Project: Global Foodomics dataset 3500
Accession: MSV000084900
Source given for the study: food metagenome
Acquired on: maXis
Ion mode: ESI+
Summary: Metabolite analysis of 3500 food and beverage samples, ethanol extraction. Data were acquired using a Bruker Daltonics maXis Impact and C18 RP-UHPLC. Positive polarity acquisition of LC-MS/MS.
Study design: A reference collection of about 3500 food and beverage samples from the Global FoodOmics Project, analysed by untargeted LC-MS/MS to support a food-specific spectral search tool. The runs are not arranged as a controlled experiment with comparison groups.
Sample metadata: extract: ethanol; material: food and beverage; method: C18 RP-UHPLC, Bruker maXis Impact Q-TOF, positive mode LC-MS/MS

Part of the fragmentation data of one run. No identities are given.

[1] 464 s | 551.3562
116.071  1
131.001  1
149.012  1
167.026  1
171.064  1
184.073  24
185.080  1
186.087  1
196.112  4
317.178  3
335.185  1
372.242  1
465.242  1
489.287  1
551.355  100

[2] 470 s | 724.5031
184.074  6
196.111  5
317.179  6
335.191  4
372.243  11
372.744  6
375.251  100
376.254  16

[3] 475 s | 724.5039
196.112  8
317.179  5
335.192  4
372.243  16
372.743  11
375.251  100
376.254  17

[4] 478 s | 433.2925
80.950  4
110.105  2
147.118  2
293.172  2
309.167  20
311.292  2
317.181  6
335.189  5
353.197  2
375.260  2
377.264  4
430.323  9
431.276  7
431.325  4
433.292  100

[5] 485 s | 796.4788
89.060  2
133.085  4
146.983  1
184.073  40
185.077  1
283.263  16
284.265  4
337.272  2
489.352  1
730.439  5
730.937  5
731.449  2
752.961  1
793.480  2
793.964  1
794.464  2
794.614  2
796.479  100

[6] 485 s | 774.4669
133.086  3
184.073  38
185.077  5
283.263  16
284.267  3
423.309  8
424.307  2
425.215  2
427.302  3
595.469  4
597.485  2
613.482  7
614.480  3
615.492  2
708.425  5
708.928  5
709.427  2
774.464  100

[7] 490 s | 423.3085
67.055  1
95.085  2
123.117  1
313.272  3
423.309  100

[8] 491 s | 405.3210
71.085  5
81.071  5
83.084  4
85.101  4
95.087  13
97.104  4
109.101  7
123.120  4
239.236  8
257.247  11
258.254  3
313.274  100
314.277  15
331.172  3
335.166  4

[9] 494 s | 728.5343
374.258  17
374.759  8
377.266  100
378.270  16

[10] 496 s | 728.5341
184.073  5
374.258  11
374.759  5
377.267  100
378.269  16

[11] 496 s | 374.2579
81.071  10
82.981  6
95.088  6
123.118  6
131.001  56
135.115  5
147.118  7
149.012  20
161.133  8
197.120  9
206.125  8
263.236  10
319.195  76
320.196  11
337.206  100
337.269  6
338.208  23
355.211  9

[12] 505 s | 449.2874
81.071  2
95.085  2
105.070  1
109.101  3
118.087  2
121.101  2
135.112  2
139.109  1
147.116  2
149.134  2
173.115  2
177.166  2
263.239  2
337.274  35
338.278  8
359.254  5
447.318  2
449.287  100

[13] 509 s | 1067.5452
184.076  20
261.219  15
335.259  28
369.232  19
387.240  26
405.209  17
461.179  21
496.361  19
607.461  16
625.474  32
699.506  22
700.511  14
735.483  17
737.485  15
995.591  15
1031.578  24
1065.525  34
1067.543  100

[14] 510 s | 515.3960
112.028  25
131.002  27
148.074  13
149.013  15
223.049  39
231.143  59
240.148  12
295.194  26
313.205  38
313.272  15
331.216  43
332.219  10
350.258  100
350.760  37
351.259  13
387.241  44
388.248  10
405.255  17

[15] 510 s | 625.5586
117.037  9
393.970  4
455.986  3
475.993  4
477.989  6
540.006  16
541.009  3
558.017  6
622.028  100
623.031  35
624.034  6

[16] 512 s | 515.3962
112.028  26
131.002  19
148.075  5
149.013  10
184.073  7
223.048  29
231.143  54
240.148  10
295.196  29
313.207  24
313.274  8
331.216  35
350.257  100
350.758  58
351.261  8
387.241  42
388.244  12
405.255  12

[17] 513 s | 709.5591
353.267  100
354.270  22
379.282  81
380.286  21

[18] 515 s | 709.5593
353.266  100
354.270  23
355.272  3
379.282  78
380.286  19

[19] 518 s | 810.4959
133.087  3
146.982  2
184.073  53
185.077  2
304.264  2
311.294  17
312.300  4
313.274  2
450.297  4
451.304  23
452.307  8
453.306  2
457.262  2
625.520  3
808.483  2
808.587  3
810.494  100

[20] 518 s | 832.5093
133.087  2
184.073  45
185.077  3
229.141  1
261.221  2
311.294  16
312.300  4
322.277  2
337.274  4
830.555  1
832.508  100

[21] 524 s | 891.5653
184.074  15
185.078  1
280.264  1
283.261  2
284.268  1
341.309  1
376.272  1
455.334  3
456.339  1
534.491  1
552.490  1
627.536  1
628.541  3
629.545  1
854.522  1
855.510  1
888.529  1
891.563  100

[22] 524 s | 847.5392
184.072  8
261.221  2
283.261  1
304.265  2
322.275  2
335.260  1
353.270  1
358.250  1
359.252  1
379.283  1
407.210  1
409.206  1
810.999  1
847.539  100

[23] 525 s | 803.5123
184.074  6
311.296  1
339.291  1
379.283  2
380.288  1
413.220  1
451.303  10
452.306  1
766.469  1
766.964  1
803.513  100

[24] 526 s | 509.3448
507.321  1
509.345  100

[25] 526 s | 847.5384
184.073  85
185.075  6
259.204  9
261.222  7
283.264  28
284.263  6
304.264  25
305.265  6
322.273  39
323.276  10
335.260  9
358.250  23
359.255  6
360.247  11
379.281  19
389.240  6
407.212  13
847.538  100

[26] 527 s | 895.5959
184.074  6
280.265  2
283.262  2
284.266  2
455.338  20
456.337  8
457.343  2
463.342  2
465.324  3
483.330  2
534.487  1
541.335  2
552.507  2
759.495  1
891.564  4
892.568  6
893.576  3
895.597  100

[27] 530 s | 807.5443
146.982  6
184.074  32
339.291  5
379.283  8
425.288  23
426.290  4
451.303  100
452.307  28
453.310  5
455.336  4
465.316  3
625.515  3
804.517  5
807.543  86

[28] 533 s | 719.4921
95.086  4
184.073  26
239.236  4
263.232  3
306.281  3
337.272  3
575.502  84
576.505  37
577.509  10
687.473  3
716.462  15
717.465  9
719.492  100

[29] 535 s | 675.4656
184.073  20
185.078  1
306.281  1
339.290  2
341.156  4
395.202  1
396.277  1
397.185  2
575.500  1
577.515  1
615.423  5
616.424  1
672.376  1
672.434  17
672.935  2
673.346  1
673.431  22
675.464  100

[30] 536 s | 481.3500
81.071  1
107.084  1
109.101  2
123.116  1
127.041  2
219.219  1
321.250  2
339.283  1
478.355  4
479.304  7
479.348  4
481.349  100

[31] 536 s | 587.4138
585.397  24
587.413  100

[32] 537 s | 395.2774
93.070  6
95.086  7
153.019  5
158.995  14
170.993  7
172.988  5
173.120  6
174.992  6
177.006  5
184.983  6
185.016  6
189.006  12
199.002  7
199.027  5
209.080  5
257.209  11
393.298  12
395.276  100

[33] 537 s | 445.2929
109.100  4
145.086  7
163.106  5
165.091  14
186.185  5
265.252  8
282.281  15
300.289  7
339.288  6
379.278  6
411.312  6
427.357  4
442.431  5
443.242  5
443.309  5
443.424  4
445.293  100

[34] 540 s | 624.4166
477.989  4
540.006  11
558.015  3
622.028  100
624.415  5

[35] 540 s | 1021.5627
239.237  8
277.216  15
313.194  6
313.274  100
314.277  21
351.253  5
423.206  15
425.203  8
441.217  74
442.221  15
443.215  41
444.216  8
445.213  4
661.438  5
679.447  45
680.450  17
681.444  28
682.445  10

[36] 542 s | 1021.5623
239.239  9
277.216  18
313.195  5
313.274  100
314.278  22
349.166  5
351.258  5
423.209  12
425.201  10
441.217  68
442.220  17
443.216  52
444.218  6
661.436  7
679.446  40
680.451  16
681.441  34
682.445  7

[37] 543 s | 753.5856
184.074  100
185.076  4
313.273  4
381.298  10
393.298  29
394.301  8
395.277  66
396.280  17

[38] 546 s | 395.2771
145.102  7
161.133  7
313.271  6
395.276  100

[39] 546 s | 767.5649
184.073  68
395.277  100
396.280  25
397.285  4
765.548  11

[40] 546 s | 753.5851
184.074  100
185.077  4
259.207  4
313.274  6
379.283  10
381.297  7
395.277  41
396.280  9
597.486  10
598.492  3

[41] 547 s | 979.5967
184.076  1
306.285  1
313.274  4
405.243  3
643.474  3
683.358  3
684.366  1
699.361  2
700.368  1
941.443  1
976.429  1
977.426  2
977.575  1
979.596  100

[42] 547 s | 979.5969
184.072  2
306.281  1
313.273  3
405.240  2
643.475  3
683.359  3
699.357  2
700.359  2
831.527  2
903.472  2
904.478  1
905.464  2
939.457  1
941.448  2
976.433  2
977.425  6
977.586  3
979.598  100

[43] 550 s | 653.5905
95.086  9
99.026  9
107.016  9
109.101  4
117.037  100
118.038  7
119.034  5
135.048  16
161.132  4
184.074  24
185.076  5
281.175  5
331.300  4
337.274  5
369.318  6
597.563  11
651.449  5
653.591  16

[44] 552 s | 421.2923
184.073  5
337.274  3
339.280  5
367.228  4
421.291  100

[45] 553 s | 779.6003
146.981  4
184.073  36
381.297  14
389.305  4
421.292  100
422.296  27
423.299  5
615.498  15
616.502  5

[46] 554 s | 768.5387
184.073  100
272.259  18
280.263  9
381.298  16
407.313  39
408.318  13
409.292  16
534.489  13
552.498  12
570.465  12
588.475  81
589.479  37
590.473  32
606.485  29
607.490  12
608.484  10
765.549  17
766.554  9

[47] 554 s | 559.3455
95.087  2
109.102  4
155.108  1
225.104  2
229.146  1
239.236  1
303.182  1
311.298  11
312.297  3
313.274  7
391.247  2
467.371  3
468.374  2
556.374  1
557.347  3
557.405  5
559.345  100

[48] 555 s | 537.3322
89.059  1
140.066  1
179.072  1
223.092  1
256.264  2
282.278  1
283.264  1
284.297  1
311.294  11
312.297  2
313.275  1
313.299  1
447.315  1
534.373  1
535.320  1
535.360  3
537.331  100

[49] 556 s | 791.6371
184.073  37
185.077  5
407.313  100
408.317  26
409.316  4
754.544  4

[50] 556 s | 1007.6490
184.074  1
263.236  1
311.294  2
312.299  1
313.274  1
337.272  1
389.247  1
423.277  1
433.285  1
441.247  1
511.357  1
512.365  1
651.477  1
1007.649  100

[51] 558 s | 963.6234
184.073  1
311.298  2
312.298  1
313.273  3
314.279  1
387.231  1
445.256  1
559.365  1
561.374  1
563.391  15
564.393  4
565.396  1
567.400  1
625.459  1
626.464  1
963.623  100

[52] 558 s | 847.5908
373.233  12
423.272  100
424.275  23
425.278  4
445.254  48
446.258  13
447.308  45
448.312  13
451.340  4

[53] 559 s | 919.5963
184.074  3
261.223  2
311.293  2
313.274  5
314.280  2
335.257  3
360.268  2
423.205  2
445.256  2
493.346  2
519.364  2
521.381  8
522.386  3
523.391  1
597.492  2
599.500  2
737.408  1
919.597  100

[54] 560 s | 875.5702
184.073  2
479.320  1
875.570  100

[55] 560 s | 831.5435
184.073  3
261.222  1
337.273  4
338.279  1
389.246  3
390.251  1
391.244  1
423.274  2
435.308  9
436.311  1
445.254  1
651.473  2
652.475  1
653.474  1
831.544  100

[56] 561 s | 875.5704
146.981  1
184.073  8
185.076  1
311.298  1
312.300  1
313.275  1
320.255  1
322.273  1
423.272  1
435.310  3
463.291  1
465.320  4
466.323  1
479.268  1
808.588  1
837.553  1
873.551  1
875.571  100

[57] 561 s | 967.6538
277.216  1
311.298  2
312.293  1
313.275  6
387.232  4
389.232  2
407.208  2
459.185  1
511.361  7
512.362  1
625.454  2
626.464  2
831.545  9
832.548  4
963.619  7
964.627  7
965.623  3
967.653  100

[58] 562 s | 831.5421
184.074  18
261.222  2
263.234  2
279.230  1
311.296  1
337.273  17
338.278  3
353.268  1
371.238  1
389.246  13
390.248  2
391.243  4
435.307  2
615.495  1
651.476  4
652.481  2
653.473  2
831.543  100

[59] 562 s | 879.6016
184.073  2
311.295  1
312.298  1
465.320  1
743.491  1
875.570  1
876.573  1
877.578  1
879.601  100

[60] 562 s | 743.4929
184.073  66
185.076  5
265.253  2
601.519  33
602.522  14
603.523  4
605.548  3
743.491  100

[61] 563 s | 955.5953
184.073  2
277.216  1
311.295  1
320.255  1
337.272  1
391.272  1
459.182  1
461.181  1
605.547  1
613.480  1
659.357  1
699.350  4
777.398  1
786.596  1
787.526  1
793.551  1
953.582  1
955.596  100

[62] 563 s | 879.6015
184.073  3
311.292  1
312.298  1
495.297  1
743.491  1
875.570  1
876.575  2
877.578  1
879.601  100

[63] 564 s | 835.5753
184.074  6
311.293  1
312.298  1
337.274  1
832.546  1
833.543  3
835.575  100

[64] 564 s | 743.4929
184.073  100
185.077  6
601.519  54
602.522  21
603.525  6
605.550  5
743.492  30

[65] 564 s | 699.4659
184.073  52
699.465  100

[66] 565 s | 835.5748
184.074  51
185.076  3
495.292  2
831.544  2
832.546  5
833.546  3
835.576  100

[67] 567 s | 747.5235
184.073  17
185.077  1
312.299  1
603.524  1
605.549  2
744.502  1
744.588  1
745.519  2
745.581  1
747.523  100

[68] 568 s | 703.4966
184.073  12
185.077  1
701.476  1
703.497  100

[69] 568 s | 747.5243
184.073  100
185.076  6
603.529  5
605.548  7
744.497  7
744.590  5
745.518  12
747.525  88

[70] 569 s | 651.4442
109.101  1
161.134  1
184.074  4
264.270  1
281.175  2
299.189  1
311.295  8
312.298  1
337.270  1
339.178  3
339.289  3
340.293  1
395.201  2
637.468  1
648.486  2
649.429  2
649.483  2
651.444  100

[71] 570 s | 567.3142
329.085  1
423.271  4
495.293  34
496.297  10
497.298  1
567.314  100

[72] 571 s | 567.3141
329.084  1
423.272  4
495.293  36
496.296  10
497.300  2
567.314  100

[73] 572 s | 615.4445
95.086  1
123.114  1
147.117  1
184.074  1
241.144  1
319.222  1
335.219  1
335.261  1
337.235  4
338.239  1
339.291  1
599.506  1
612.414  1
613.425  2
615.444  100

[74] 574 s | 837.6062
184.073  76
185.077  5
423.307  12
424.313  3
437.287  100
438.290  25
439.296  4
834.542  6
835.551  4
